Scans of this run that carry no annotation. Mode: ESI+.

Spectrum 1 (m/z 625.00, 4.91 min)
104.1075; 35 | 114.0918; 14 | 151.1229; 9 |
184.0735; 80 | 185.0771; 5 | 210.1493; 6 |
233.2017; 15 | 322.2468; 4 | 384.2032; 3 |
410.3010; 4 | 428.3125; 7 | 431.1444; 7 |
450.2244; 10 | 450.2936; 100 | 451.2971; 24 |
463.3253; 15 | 466.2658; 4 | 468.2361; 47 |
469.2399; 10 | 490.2179; 5 | 549.3617; 5 |
561.3634; 4

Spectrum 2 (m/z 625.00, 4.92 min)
69.0451; 6 | 86.0967; 5 | 104.1074; 43 |
114.0916; 12 | 133.0869; 5 | 151.1233; 14 |
184.0735; 100 | 185.0770; 6 | 210.1486; 5 |
233.2016; 23 | 384.2053; 7 | 428.3120; 5 |
431.1440; 9 | 450.2247; 13 | 450.2932; 77 |
451.2964; 18 | 463.3253; 14 | 468.2355; 61 |
469.2391; 13 | 490.2170; 6 | 549.3613; 9 |
561.3616; 5

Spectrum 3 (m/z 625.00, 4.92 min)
69.0451; 9 | 104.1075; 42 | 114.0919; 13 |
133.0867; 6 | 151.1230; 22 | 184.0737; 100 |
185.0780; 7 | 233.2016; 38 | 234.2052; 6 |
384.2041; 9 | 431.1440; 8 | 449.2620; 7 |
450.2254; 13 | 450.2936; 56 | 451.2968; 13 |
463.3256; 10 | 468.2356; 58 | 469.2393; 12 |
490.2176; 5 | 549.3625; 15 | 553.3196; 7 |
561.3618; 9

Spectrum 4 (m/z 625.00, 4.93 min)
69.0450; 16 | 104.1072; 42 | 114.0916; 21 |
133.0875; 10 | 146.0605; 9 | 151.1230; 42 |
184.0736; 100 | 233.2019; 70 | 234.2046; 13 |
305.2222; 10 | 384.2047; 14 | 449.2615; 9 |
450.2258; 13 | 450.2922; 45 | 451.2960; 10 |
463.3254; 11 | 468.2360; 61 | 469.2384; 13 |
549.3617; 29 | 553.3192; 12 | 561.3616; 16 |
567.2982; 11

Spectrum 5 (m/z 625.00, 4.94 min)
69.0448; 23 | 104.1075; 35 | 114.0916; 36 |
120.0813; 12 | 135.0811; 14 | 146.0602; 16 |
151.1231; 58 | 184.0734; 78 | 233.2018; 100 |
234.2051; 17 | 305.2230; 19 | 365.1933; 14 |
384.2051; 15 | 450.2928; 32 | 463.3250; 15 |
468.2358; 47 | 469.2384; 12 | 549.3621; 51 |
550.3657; 14 | 553.3203; 23 | 561.3630; 25 |
567.2982; 25

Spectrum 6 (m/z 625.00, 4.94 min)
69.0448; 24 | 104.1072; 21 | 114.0916; 58 |
135.0804; 21 | 146.0607; 24 | 151.1231; 62 |
156.0771; 18 | 177.0968; 22 | 184.0736; 55 |
210.1499; 17 | 233.2016; 100 | 305.2227; 35 |
365.1934; 21 | 445.2056; 25 | 450.2933; 22 |
463.3249; 23 | 468.2355; 29 | 549.3621; 69 |
550.3646; 20 | 553.3193; 40 | 561.3612; 29 |
567.2980; 45

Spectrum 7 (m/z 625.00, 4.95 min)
91.0549; 31 | 114.0919; 98 | 120.0810; 35 |
135.0802; 38 | 146.0604; 47 | 151.1228; 55 |
156.0775; 29 | 177.0958; 42 | 184.0739; 38 |
210.1497; 30 | 228.1606; 24 | 233.2014; 90 |
305.2231; 45 | 365.1933; 37 | 431.1925; 31 |
445.2041; 42 | 463.3256; 50 | 549.3614; 92 |
550.3660; 26 | 553.3198; 89 | 561.3608; 32 |
567.2997; 100

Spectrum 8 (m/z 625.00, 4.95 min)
91.0545; 29 | 114.0918; 89 | 120.0806; 32 |
135.0806; 39 | 146.0601; 44 | 151.1225; 26 |
156.0772; 32 | 177.0966; 38 | 210.1494; 29 |
233.2018; 43 | 270.0535; 27 | 285.0765; 23 |
305.2233; 28 | 320.2591; 25 | 365.1931; 37 |
431.1914; 29 | 445.2033; 27 | 463.3248; 73 |
549.3623; 78 | 553.3199; 92 | 567.2988; 100 |
568.3015; 27

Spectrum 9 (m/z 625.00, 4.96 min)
91.0544; 27 | 114.0917; 82 | 120.0811; 35 |
135.0800; 29 | 146.0599; 38 | 156.0771; 30 |
158.0974; 26 | 177.0939; 28 | 210.1495; 28 |
233.2016; 22 | 265.1159; 24 | 270.0532; 25 |
285.0766; 28 | 302.2115; 32 | 320.2574; 23 |
365.1942; 31 | 431.1917; 23 | 463.3243; 81 |
549.3628; 59 | 553.3191; 85 | 567.2983; 100 |
568.3014; 26

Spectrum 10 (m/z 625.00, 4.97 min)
114.0917; 68 | 120.0810; 38 | 135.0807; 30 |
146.0610; 39 | 156.0772; 34 | 158.0969; 41 |
172.1124; 22 | 210.1488; 26 | 265.1187; 32 |
270.0530; 22 | 285.0759; 23 | 302.2126; 41 |
365.1929; 26 | 463.3240; 74 | 464.3284; 22 |
504.2701; 25 | 549.3622; 60 | 553.3187; 100 |
554.3217; 25 | 567.2980; 78 | 568.3022; 23 |
610.3239; 22

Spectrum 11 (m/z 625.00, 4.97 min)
91.0546; 19 | 110.0709; 19 | 114.0915; 52 |
120.0811; 32 | 135.0803; 20 | 146.0604; 31 |
156.0774; 38 | 158.0967; 37 | 172.1125; 18 |
202.1590; 16 | 210.1497; 21 | 265.1176; 33 |
302.2112; 24 | 365.1931; 22 | 450.2917; 23 |
463.3246; 44 | 504.2698; 29 | 549.3623; 51 |
553.3192; 100 | 554.3218; 25 | 567.2972; 42 |
581.2798; 16

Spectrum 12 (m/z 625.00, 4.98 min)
110.0707; 21 | 114.0918; 36 | 120.0806; 27 |
135.0808; 13 | 146.0605; 28 | 156.0773; 43 |
158.0965; 26 | 177.0967; 11 | 202.1597; 12 |
210.1493; 13 | 265.1177; 33 | 365.1936; 16 |
376.1621; 18 | 450.2924; 33 | 463.3246; 22 |
504.2700; 33 | 521.2149; 16 | 549.3622; 38 |
550.3658; 11 | 553.3194; 100 | 554.3220; 25 |
567.2983; 28

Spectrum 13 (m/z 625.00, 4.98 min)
91.0546; 9 | 110.0709; 22 | 114.0918; 25 |
120.0807; 26 | 146.0605; 26 | 156.0770; 54 |
158.0968; 12 | 210.1491; 9 | 240.1595; 9 |
265.1187; 35 | 365.1925; 13 | 376.1615; 22 |
450.2932; 44 | 451.2952; 9 | 463.3245; 12 |
504.2706; 35 | 505.2737; 12 | 521.2149; 21 |
549.3623; 27 | 553.3193; 100 | 554.3223; 25 |
567.2983; 20

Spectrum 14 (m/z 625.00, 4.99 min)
110.0714; 34 | 114.0917; 23 | 120.0808; 28 |
146.0604; 27 | 156.0770; 86 | 240.1599; 10 |
265.1184; 39 | 365.1937; 12 | 376.1614; 36 |
449.2610; 10 | 450.2929; 55 | 451.2962; 14 |
486.2586; 9 | 504.2700; 40 | 505.2751; 12 |
521.2143; 35 | 522.2186; 11 | 549.3619; 28 |
553.3193; 100 | 554.3220; 25 | 561.3623; 10 |
567.2980; 24

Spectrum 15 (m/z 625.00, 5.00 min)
110.0714; 40 | 114.0917; 23 | 120.0808; 25 |
146.0605; 27 | 156.0772; 100 | 157.0800; 9 |
206.1176; 11 | 240.1606; 10 | 265.1188; 34 |
365.1928; 13 | 376.1621; 46 | 449.2614; 12 |
450.2933; 78 | 451.2968; 19 | 504.2702; 36 |
505.2723; 9 | 521.2144; 49 | 522.2185; 14 |
549.3618; 30 | 553.3198; 67 | 554.3234; 17 |
567.2993; 24

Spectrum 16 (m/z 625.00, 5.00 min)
110.0715; 35 | 114.0917; 22 | 120.0812; 19 |
146.0604; 24 | 156.0773; 88 | 157.0807; 8 |
206.1184; 10 | 265.1186; 24 | 365.1945; 10 |
376.1619; 38 | 377.1651; 8 | 449.2617; 11 |
450.2939; 100 | 451.2973; 24 | 504.2708; 22 |
521.2147; 43 | 522.2190; 13 | 539.2872; 10 |
549.3616; 27 | 553.3198; 38 | 554.3228; 9 |
567.2985; 21

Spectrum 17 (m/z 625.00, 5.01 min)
110.0714; 23 | 114.0916; 20 | 120.0806; 11 |
146.0603; 19 | 156.0769; 56 | 204.1751; 8 |
206.1179; 7 | 227.1754; 8 | 265.1189; 13 |
287.0551; 6 | 365.1934; 7 | 376.1619; 24 |
450.2936; 100 | 451.2969; 23 | 504.2703; 11 |
521.2146; 25 | 522.2184; 7 | 539.2858; 12 |
549.3627; 17 | 553.3189; 23 | 563.3765; 7 |
567.2984; 13

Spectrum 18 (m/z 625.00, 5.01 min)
110.0712; 16 | 114.0917; 22 | 120.0804; 9 |
146.0603; 21 | 156.0769; 39 | 204.1750; 15 |
227.1761; 8 | 228.1634; 7 | 265.1179; 8 |
287.0553; 7 | 292.1302; 9 | 365.1944; 7 |
376.1616; 16 | 445.2050; 9 | 450.2938; 100 |
451.2969; 23 | 521.2149; 19 | 539.2864; 20 |
549.3630; 11 | 553.3198; 28 | 563.3771; 14 |
567.2980; 13

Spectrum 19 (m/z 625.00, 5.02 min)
110.0711; 14 | 114.0919; 28 | 120.0805; 11 |
146.0605; 27 | 156.0772; 34 | 160.1126; 10 |
177.0981; 10 | 204.1750; 32 | 292.1298; 11 |
306.2065; 10 | 365.1943; 14 | 376.1617; 13 |
445.2045; 17 | 450.2939; 100 | 451.2964; 23 |
521.2149; 15 | 539.2867; 25 | 553.3195; 51 |
554.3240; 12 | 563.3773; 31 | 567.2989; 18 |
576.4091; 11

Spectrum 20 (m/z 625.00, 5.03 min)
110.0712; 16 | 114.0917; 47 | 120.0808; 17 |
134.0966; 14 | 146.0608; 34 | 156.0771; 33 |
160.1118; 16 | 204.1749; 58 | 306.2069; 15 |
365.1939; 24 | 406.2178; 23 | 445.2043; 30 |
450.2942; 91 | 451.2972; 22 | 521.2142; 15 |
539.2863; 27 | 553.3196; 100 | 554.3229; 25 |
563.3775; 68 | 564.3798; 20 | 567.2988; 30 |
576.4091; 23

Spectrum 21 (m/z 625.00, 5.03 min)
114.0918; 43 | 120.0815; 15 | 133.0868; 17 |
134.0964; 12 | 135.0809; 12 | 146.0605; 22 |
156.0771; 19 | 160.1120; 12 | 177.1008; 14 |
204.1749; 43 | 365.1945; 23 | 406.2173; 32 |
445.2043; 23 | 450.2938; 38 | 539.2862; 14 |
553.3193; 100 | 554.3220; 25 | 563.3774; 86 |
564.3799; 24 | 567.2986; 27 | 569.3083; 12 |
576.4083; 20

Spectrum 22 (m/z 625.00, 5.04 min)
114.0916; 32 | 120.0810; 11 | 133.0867; 14 |
146.0609; 14 | 149.0240; 11 | 156.0772; 12 |
204.1752; 19 | 228.1614; 10 | 265.1176; 9 |
365.1933; 16 | 406.2168; 28 | 406.7185; 10 |
445.2044; 12 | 450.2936; 12 | 541.3953; 10 |
553.3192; 66 | 554.3226; 16 | 563.3775; 100 |
564.3809; 31 | 567.2991; 20 | 569.3057; 12 |
576.4092; 11

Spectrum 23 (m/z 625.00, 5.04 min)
114.0916; 23 | 120.0803; 9 | 133.0868; 7 |
146.0607; 8 | 149.0239; 11 | 156.0779; 7 |
207.0663; 7 | 210.1491; 6 | 228.1610; 7 |
265.1175; 6 | 365.1927; 10 | 406.2168; 15 |
406.7199; 6 | 501.2331; 8 | 541.3953; 11 |
553.3195; 32 | 554.3232; 7 | 563.3777; 100 |
564.3805; 30 | 567.2987; 15 | 569.3093; 6 |
576.4084; 6

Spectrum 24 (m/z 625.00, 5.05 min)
114.0916; 20 | 120.0809; 9 | 146.0600; 6 |
149.0236; 13 | 156.0774; 6 | 177.0972; 6 |
207.0661; 8 | 210.1498; 6 | 228.1607; 7 |
229.0474; 6 | 265.1152; 6 | 365.1928; 9 |
406.2166; 8 | 421.1114; 6 | 501.2330; 12 |
541.3965; 10 | 553.3191; 16 | 561.3625; 8 |
562.3555; 6 | 563.3781; 100 | 564.3812; 30 |
567.2986; 11

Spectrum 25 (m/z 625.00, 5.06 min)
114.0918; 24 | 120.0808; 12 | 146.0605; 7 |
149.0237; 20 | 156.0783; 6 | 207.0656; 11 |
228.1627; 8 | 229.0481; 8 | 265.1172; 7 |
365.1933; 12 | 388.1483; 7 | 421.1111; 9 |
437.2624; 8 | 501.2333; 19 | 541.3956; 10 |
553.3176; 7 | 561.3626; 11 | 562.3542; 9 |
563.3776; 100 | 564.3809; 30 | 567.2992; 8 |
597.3456; 7

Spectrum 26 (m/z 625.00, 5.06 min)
114.0917; 26 | 120.0805; 13 | 121.0291; 8 |
135.0801; 8 | 146.0611; 10 | 149.0235; 23 |
207.0664; 15 | 210.1501; 8 | 228.1618; 9 |
229.0475; 10 | 365.1934; 19 | 388.1474; 10 |
421.1113; 12 | 437.2617; 7 | 463.3249; 8 |
501.2319; 26 | 541.3954; 10 | 561.3615; 13 |
562.3525; 12 | 563.3773; 100 | 564.3804; 29 |
597.3458; 10

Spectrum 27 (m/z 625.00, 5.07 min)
114.0920; 30 | 120.0814; 13 | 135.0809; 9 |
146.0613; 12 | 149.0239; 22 | 156.0775; 9 |
204.1753; 10 | 207.0655; 13 | 210.1483; 8 |
229.0480; 10 | 365.1937; 22 | 388.1476; 9 |
421.1116; 11 | 445.2052; 18 | 463.3252; 14 |
501.2330; 23 | 541.3952; 11 | 561.3618; 13 |
562.3503; 16 | 563.3778; 100 | 564.3809; 31 |
597.3478; 11

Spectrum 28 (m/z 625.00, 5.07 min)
114.0917; 24 | 120.0808; 9 | 135.0807; 7 |
146.0603; 11 | 149.0241; 13 | 156.0780; 11 |
204.1749; 11 | 207.0666; 9 | 210.1493; 8 |
365.1939; 20 | 421.1109; 9 | 445.2046; 29 |
446.2087; 7 | 463.3252; 16 | 501.2315; 10 |
541.3962; 9 | 561.3624; 8 | 562.3500; 13 |
563.3776; 100 | 564.3807; 30 | 597.3459; 9 |
611.3237; 8

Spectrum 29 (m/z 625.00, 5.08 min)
114.0918; 17 | 120.0812; 5 | 135.0801; 5 |
146.0610; 9 | 149.0233; 6 | 156.0772; 9 |
204.1757; 8 | 207.0665; 5 | 210.1494; 5 |
365.1940; 10 | 421.1107; 7 | 445.2049; 33 |
446.2087; 7 | 463.3256; 11 | 541.3968; 11 |
562.3484; 7 | 563.3780; 100 | 564.3808; 31 |
565.3831; 5 | 579.3530; 5 | 597.3462; 8 |
611.3234; 7

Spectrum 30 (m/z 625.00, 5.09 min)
114.0918; 12 | 135.0807; 4 | 146.0605; 5 |
149.0241; 4 | 156.0779; 7 | 204.1749; 4 |
210.1496; 4 | 228.1620; 4 | 341.2451; 4 |
365.1938; 5 | 421.1115; 5 | 445.2049; 25 |
446.2084; 5 | 463.3256; 5 | 541.3962; 11 |
562.3513; 4 | 563.3781; 100 | 564.3811; 30 |
565.3851; 6 | 579.3519; 4 | 597.3474; 6 |
611.3251; 5

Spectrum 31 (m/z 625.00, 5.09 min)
110.0708; 3 | 114.0917; 10 | 146.0604; 4 |
149.0238; 3 | 156.0779; 6 | 210.1488; 3 |
228.1615; 4 | 341.2455; 4 | 421.1114; 3 |
445.2045; 17 | 446.2087; 4 | 541.3960; 12 |
542.3980; 3 | 562.3489; 4 | 563.3777; 100 |
563.6183; 3 | 564.3807; 30 | 565.3835; 6 |
576.4080; 4 | 579.3501; 4 | 597.3461; 5 |
611.3244; 6

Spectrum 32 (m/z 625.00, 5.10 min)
110.0706; 3 | 114.0916; 10 | 120.0809; 3 |
146.0603; 5 | 156.0773; 7 | 210.1488; 4 |
214.1581; 3 | 228.1622; 3 | 341.2444; 3 |
421.1104; 3 | 445.2045; 11 | 541.3955; 11 |
542.3990; 3 | 561.3613; 3 | 562.3499; 4 |
563.3775; 100 | 564.3805; 29 | 565.3832; 5 |
576.4080; 4 | 579.3515; 4 | 597.3461; 5 |
611.3245; 7

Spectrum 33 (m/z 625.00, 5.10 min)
110.0710; 5 | 114.0919; 11 | 120.0808; 4 |
146.0608; 5 | 149.0241; 4 | 156.0773; 11 |
210.1490; 4 | 354.1894; 4 | 376.1621; 5 |
421.1110; 3 | 445.2045; 5 | 541.3956; 10 |
542.3992; 3 | 547.8616; 4 | 562.3490; 3 |
563.3777; 100 | 564.3809; 30 | 565.3837; 6 |
576.4090; 7 | 579.3509; 4 | 597.3458; 11 |
611.3251; 10

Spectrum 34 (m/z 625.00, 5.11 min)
110.0712; 11 | 114.0917; 11 | 120.0812; 4 |
146.0602; 8 | 149.0236; 5 | 156.0771; 24 |
207.0660; 4 | 210.1502; 3 | 229.0481; 4 |
354.1893; 5 | 376.1618; 11 | 421.1110; 3 |
521.2151; 5 | 541.3955; 10 | 563.3777; 100 |
564.3812; 30 | 565.3832; 5 | 576.4095; 9 |
579.3502; 4 | 597.3460; 19 | 598.3496; 5 |
611.3254; 8

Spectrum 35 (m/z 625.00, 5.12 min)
91.0547; 4 | 110.0717; 22 | 114.0917; 9 |
133.1004; 4 | 146.0607; 10 | 149.0240; 4 |
156.0771; 48 | 180.1392; 5 | 203.0825; 4 |
354.1895; 5 | 376.1623; 22 | 521.2141; 10 |
541.3962; 10 | 557.2967; 4 | 563.3780; 100 |
564.3811; 30 | 565.3828; 6 | 576.4087; 10 |
578.2361; 5 | 597.3460; 25 | 598.3499; 7 |
611.3248; 6

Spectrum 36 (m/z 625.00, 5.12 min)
110.0715; 34 | 114.0919; 8 | 133.1006; 7 |
146.0607; 13 | 156.0772; 76 | 157.0803; 6 |
180.1387; 8 | 203.0818; 6 | 376.1617; 39 |
377.1645; 8 | 450.2930; 8 | 521.2150; 16 |
541.3969; 9 | 557.2966; 5 | 559.3127; 6 |
563.3779; 100 | 564.3809; 30 | 565.3831; 5 |
576.4091; 10 | 578.2368; 8 | 597.3457; 30 |
598.3494; 8

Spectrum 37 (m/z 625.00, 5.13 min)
110.0715; 43 | 114.0917; 7 | 133.1004; 9 |
146.0605; 16 | 156.0772; 96 | 157.0797; 7 |
180.1389; 10 | 203.0818; 8 | 292.1295; 7 |
376.1617; 51 | 377.1641; 10 | 402.1414; 6 |
450.2936; 15 | 521.2148; 22 | 541.3964; 9 |
559.3129; 11 | 563.3780; 100 | 564.3810; 30 |
576.4083; 9 | 578.2356; 10 | 597.3456; 31 |
598.3488; 8

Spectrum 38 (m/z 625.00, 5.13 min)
110.0716; 43 | 114.0918; 7 | 133.1000; 9 |
146.0605; 20 | 156.0772; 94 | 157.0800; 8 |
180.1385; 9 | 203.0825; 8 | 292.1296; 9 |
376.1618; 52 | 377.1648; 10 | 450.2935; 24 |
473.2036; 7 | 521.2145; 20 | 541.3964; 9 |
559.3126; 18 | 563.3781; 100 | 564.3812; 31 |
576.4089; 8 | 578.2367; 10 | 597.3456; 24 |
598.3494; 7

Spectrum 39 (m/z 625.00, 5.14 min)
110.0715; 35 | 114.0916; 8 | 129.0668; 9 |
146.0605; 28 | 156.0771; 80 | 180.1384; 9 |
292.1297; 15 | 376.1617; 42 | 377.1646; 8 |
428.2279; 8 | 450.2937; 41 | 451.2968; 10 |
473.2045; 11 | 521.2146; 17 | 541.3958; 10 |
559.3126; 36 | 560.3161; 11 | 563.3780; 100 |
564.3809; 30 | 576.4084; 9 | 578.2360; 8 |
597.3463; 19

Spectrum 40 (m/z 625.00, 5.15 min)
110.0715; 25 | 114.0915; 10 | 118.0655; 8 |
129.0660; 13 | 146.0605; 37 | 147.0727; 10 |
156.0771; 56 | 268.1919; 9 | 292.1298; 23 |
376.1616; 28 | 428.2289; 12 | 450.2941; 75 |
451.2970; 18 | 473.2035; 17 | 521.2149; 13 |
541.3959; 11 | 559.3127; 56 | 560.3156; 17 |
563.3777; 100 | 564.3807; 30 | 576.4099; 11 |
597.3458; 17

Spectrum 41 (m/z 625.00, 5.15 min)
110.0714; 16 | 114.0922; 14 | 118.0655; 8 |
129.0662; 13 | 146.0604; 38 | 147.0742; 11 |
156.0771; 34 | 210.1493; 10 | 268.1918; 9 |
292.1294; 23 | 376.1622; 16 | 428.2295; 10 |
450.2938; 100 | 451.2969; 23 | 473.2043; 16 |
541.3966; 11 | 559.3127; 56 | 560.3158; 18 |
563.3781; 99 | 564.3806; 30 | 576.4080; 12 |
597.3458; 20

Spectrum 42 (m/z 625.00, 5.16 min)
110.0710; 9 | 114.0916; 15 | 129.0663; 10 |
146.0602; 28 | 156.0772; 20 | 210.1491; 11 |
292.1299; 16 | 298.2166; 8 | 376.1627; 9 |
428.2300; 8 | 450.2939; 89 | 451.2973; 21 |
463.3252; 12 | 473.2038; 11 | 541.3960; 12 |
559.3124; 38 | 560.3154; 12 | 563.3777; 100 |
564.3802; 30 | 576.4089; 14 | 597.3461; 27 |
611.3240; 8

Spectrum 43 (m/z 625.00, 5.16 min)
110.0709; 8 | 114.0917; 17 | 146.0603; 17 |
156.0773; 13 | 210.1485; 10 | 228.1614; 6 |
292.1297; 9 | 298.2175; 12 | 376.1618; 6 |
450.2943; 60 | 451.2979; 14 | 463.3259; 19 |
464.3251; 6 | 541.3963; 12 | 559.3132; 20 |
560.3183; 7 | 563.3785; 100 | 564.3811; 29 |
576.4092; 12 | 597.3461; 40 | 598.3497; 10 |
611.3255; 10

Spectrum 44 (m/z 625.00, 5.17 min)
110.0703; 10 | 114.0919; 22 | 135.0801; 8 |
146.0604; 17 | 156.0771; 17 | 210.1485; 11 |
216.1388; 8 | 226.1590; 7 | 298.2174; 20 |
376.1610; 7 | 450.2938; 39 | 451.2979; 10 |
463.3255; 34 | 464.3256; 11 | 541.3951; 10 |
559.3130; 11 | 563.3776; 100 | 564.3807; 31 |
576.4095; 14 | 597.3454; 71 | 598.3500; 20 |
611.3239; 14

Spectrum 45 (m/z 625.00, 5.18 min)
110.0716; 11 | 114.0920; 30 | 135.0804; 9 |
146.0610; 16 | 149.0240; 9 | 156.0775; 20 |
210.1487; 15 | 216.1390; 11 | 226.1596; 12 |
228.1628; 11 | 298.2169; 26 | 383.1630; 9 |
450.2940; 20 | 463.3257; 53 | 464.3270; 14 |
541.3953; 9 | 563.3776; 79 | 564.3811; 23 |
576.4083; 16 | 597.3467; 100 | 598.3501; 27 |
611.3252; 21

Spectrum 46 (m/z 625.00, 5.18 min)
110.0712; 10 | 114.0920; 38 | 120.0813; 11 |
135.0802; 12 | 146.0608; 17 | 149.0243; 12 |
156.0777; 21 | 210.1485; 17 | 216.1391; 12 |
226.1588; 17 | 228.1621; 14 | 238.1577; 13 |
298.2178; 30 | 383.1617; 18 | 463.3255; 72 |
464.3289; 21 | 563.3775; 52 | 564.3810; 14 |
576.4083; 19 | 597.3465; 100 | 598.3502; 26 |
611.3244; 29

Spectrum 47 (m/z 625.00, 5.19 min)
114.0919; 66 | 120.0807; 18 | 135.0806; 20 |
138.0916; 17 | 146.0606; 22 | 149.0236; 20 |
156.0773; 22 | 210.1491; 27 | 226.1592; 33 |
228.1634; 21 | 238.1592; 28 | 298.2170; 40 |
383.1618; 26 | 463.3250; 100 | 464.3268; 29 |
562.3461; 18 | 563.3765; 63 | 564.3793; 17 |
576.4081; 27 | 597.3457; 96 | 598.3483; 25 |
611.3248; 45

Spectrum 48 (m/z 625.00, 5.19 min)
114.0916; 97 | 120.0803; 27 | 135.0808; 29 |
146.0606; 32 | 149.0240; 28 | 210.1481; 40 |
226.1594; 63 | 227.1705; 25 | 238.1588; 44 |
290.2123; 24 | 298.2169; 49 | 327.0885; 37 |
354.1896; 28 | 383.1618; 28 | 463.3248; 93 |
464.3236; 38 | 562.3461; 35 | 563.3757; 100 |
564.3818; 29 | 576.4084; 40 | 597.3462; 64 |
611.3248; 50

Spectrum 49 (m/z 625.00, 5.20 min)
114.0918; 77 | 146.0607; 20 | 156.0778; 16 |
210.1491; 22 | 226.1590; 44 | 227.1704; 19 |
228.1618; 20 | 238.1598; 31 | 265.1162; 18 |
290.2124; 16 | 298.2165; 28 | 327.0879; 37 |
354.1891; 18 | 463.3253; 31 | 464.3166; 22 |
562.3467; 30 | 563.3763; 100 | 564.3795; 29 |
576.4080; 30 | 590.4246; 18 | 604.4033; 17 |
611.3260; 17

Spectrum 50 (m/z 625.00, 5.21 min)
114.0918; 54 | 120.0813; 13 | 135.0810; 12 |
146.0607; 12 | 156.0775; 12 | 210.1486; 15 |
226.1589; 31 | 227.1729; 12 | 228.1618; 15 |
238.1594; 21 | 265.1157; 12 | 298.2169; 20 |
327.0881; 33 | 338.1943; 9 | 464.3108; 16 |
541.3954; 10 | 562.3467; 18 | 563.3767; 100 |
564.3804; 32 | 576.4086; 21 | 590.4238; 11 |
604.4020; 13

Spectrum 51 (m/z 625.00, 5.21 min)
114.0917; 35 | 120.0808; 8 | 135.0803; 7 |
146.0607; 8 | 156.0776; 7 | 210.1483; 7 |
226.1587; 20 | 227.1700; 8 | 228.1617; 9 |
238.1601; 12 | 265.1161; 9 | 298.2167; 15 |
327.0877; 22 | 338.1938; 9 | 341.2450; 7 |
464.3106; 12 | 541.3951; 10 | 562.3463; 10 |
563.3775; 100 | 564.3799; 30 | 576.4092; 11 |
604.4034; 9

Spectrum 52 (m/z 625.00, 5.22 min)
114.0917; 31 | 120.0811; 8 | 146.0611; 7 |
210.1488; 7 | 226.1591; 17 | 227.1716; 8 |
228.1613; 8 | 238.1594; 9 | 265.1174; 9 |
292.2281; 6 | 298.2162; 12 | 310.2372; 6 |
327.0881; 14 | 338.1947; 8 | 464.3096; 10 |
512.2763; 7 | 541.3958; 10 | 562.3467; 8 |
563.3775; 100 | 564.3802; 31 | 576.4091; 11 |
604.4028; 8

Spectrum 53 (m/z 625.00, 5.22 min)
114.0917; 30 | 120.0811; 10 | 135.0804; 7 |
146.0607; 8 | 210.1472; 7 | 226.1590; 15 |
228.1608; 8 | 238.1591; 7 | 265.1174; 10 |
292.2265; 8 | 298.2166; 15 | 310.2382; 8 |
327.0876; 8 | 338.1938; 7 | 464.3094; 9 |
512.2762; 10 | 541.3953; 10 | 562.3474; 9 |
563.3774; 100 | 564.3801; 29 | 576.4098; 12 |
604.4018; 8

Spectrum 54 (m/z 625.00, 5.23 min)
114.0919; 28 | 120.0808; 9 | 135.0807; 9 |
146.0606; 8 | 210.1483; 9 | 216.1390; 7 |
226.1582; 13 | 228.1615; 9 | 265.1185; 12 |
292.2276; 10 | 298.2164; 17 | 310.2382; 8 |
450.2445; 11 | 464.3102; 9 | 512.2746; 10 |
541.3961; 10 | 550.3473; 7 | 562.3472; 10 |
563.3773; 100 | 564.3806; 30 | 576.4077; 14 |
604.4025; 10

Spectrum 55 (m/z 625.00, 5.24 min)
114.0915; 24 | 120.0808; 8 | 135.0807; 8 |
146.0602; 7 | 210.1474; 9 | 216.1386; 8 |
226.1572; 10 | 228.1620; 7 | 265.1167; 7 |
298.2169; 18 | 331.2088; 7 | 450.2441; 16 |
450.7447; 6 | 512.2761; 6 | 541.3952; 10 |
550.3460; 8 | 562.3467; 10 | 563.3773; 100 |
564.3801; 30 | 576.4083; 13 | 604.4037; 11 |
604.9047; 8

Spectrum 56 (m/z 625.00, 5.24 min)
114.0917; 21 | 120.0809; 6 | 133.0875; 6 |
135.0806; 7 | 204.1750; 7 | 210.1474; 9 |
216.1390; 8 | 226.1583; 8 | 228.1613; 6 |
298.2166; 20 | 449.2625; 6 | 450.2440; 20 |
450.7455; 8 | 541.3952; 10 | 550.3475; 9 |
562.3469; 9 | 563.3777; 100 | 564.3810; 29 |
565.3839; 6 | 576.4072; 7 | 604.4022; 10 |
604.9064; 7

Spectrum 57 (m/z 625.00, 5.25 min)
114.0917; 25 | 133.0874; 8 | 135.0802; 11 |
146.0606; 7 | 149.0241; 8 | 156.0777; 8 |
204.1749; 10 | 210.1485; 9 | 216.1390; 12 |
226.1575; 10 | 228.1618; 8 | 298.2173; 28 |
331.2092; 10 | 450.2438; 24 | 450.7448; 10 |
541.3968; 10 | 550.3457; 10 | 562.3461; 10 |
563.3776; 100 | 564.3808; 32 | 604.4042; 12 |
604.9052; 8

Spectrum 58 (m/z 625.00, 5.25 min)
114.0917; 38 | 135.0807; 23 | 146.0601; 10 |
149.0240; 12 | 156.0780; 14 | 204.1749; 11 |
210.1490; 14 | 216.1387; 14 | 226.1577; 18 |
228.1607; 12 | 298.2169; 36 | 331.2097; 22 |
411.2278; 10 | 450.2439; 24 | 541.3958; 11 |
550.3462; 16 | 562.3461; 12 | 563.3771; 100 |
564.3807; 31 | 604.4034; 17 | 604.9050; 11 |
619.3896; 11

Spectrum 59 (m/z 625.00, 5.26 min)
114.0919; 73 | 135.0808; 43 | 146.0605; 23 |
149.0238; 20 | 156.0774; 37 | 182.0812; 19 |
210.1479; 22 | 220.1712; 28 | 221.0638; 19 |
226.1585; 28 | 290.2115; 29 | 298.2175; 43 |
308.2224; 48 | 331.2096; 51 | 411.2272; 33 |
450.2430; 21 | 464.3097; 25 | 550.3466; 24 |
563.3776; 100 | 564.3808; 29 | 604.4030; 29 |
604.9052; 20

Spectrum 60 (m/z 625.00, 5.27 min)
110.0713; 23 | 114.0920; 59 | 135.0805; 34 |
136.0770; 19 | 146.0604; 25 | 156.0771; 43 |
182.0818; 28 | 210.1490; 18 | 220.1705; 43 |
226.1593; 25 | 248.1645; 23 | 290.2116; 59 |
308.2224; 100 | 309.2254; 20 | 331.2093; 53 |
345.1442; 18 | 376.1615; 20 | 411.2264; 46 |
464.3095; 25 | 556.2766; 25 | 563.3781; 44 |
604.4030; 22

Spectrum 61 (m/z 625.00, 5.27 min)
110.0712; 16 | 114.0917; 37 | 135.0800; 17 |
136.0765; 15 | 146.0603; 20 | 156.0770; 33 |
182.0819; 25 | 220.1703; 38 | 226.1596; 16 |
248.1648; 21 | 290.2121; 61 | 308.2225; 100 |
309.2256; 20 | 331.2093; 38 | 351.2260; 14 |
376.1625; 14 | 411.2267; 38 | 464.3102; 17 |
556.2751; 20 | 563.3781; 17 | 592.3019; 17 |
604.4038; 14

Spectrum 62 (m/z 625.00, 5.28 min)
110.0712; 13 | 114.0919; 39 | 135.0810; 14 |
136.0769; 14 | 146.0605; 25 | 156.0777; 25 |
182.0820; 22 | 220.1702; 32 | 226.1597; 14 |
248.1654; 17 | 290.2121; 61 | 308.2226; 100 |
309.2266; 19 | 331.2096; 42 | 351.2266; 15 |
376.1627; 13 | 411.2269; 31 | 464.3102; 13 |
556.2749; 16 | 559.3130; 16 | 563.3771; 19 |
592.3034; 16

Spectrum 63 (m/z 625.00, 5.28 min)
114.0917; 53 | 120.0811; 17 | 135.0802; 16 |
136.0767; 17 | 146.0605; 37 | 156.0776; 29 |
182.0826; 22 | 210.1485; 16 | 220.1708; 33 |
226.1587; 21 | 238.1597; 23 | 248.1648; 18 |
290.2121; 61 | 292.1306; 18 | 308.2226; 100 |
309.2260; 20 | 331.2097; 66 | 351.2260; 18 |
411.2269; 29 | 464.3104; 16 | 559.3138; 32 |
563.3788; 48

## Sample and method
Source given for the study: cover crops
Run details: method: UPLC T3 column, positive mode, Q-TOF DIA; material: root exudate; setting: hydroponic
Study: CoverCrop RootExudates LCMS/MS DIA
Keywords: cover crops, root exudates
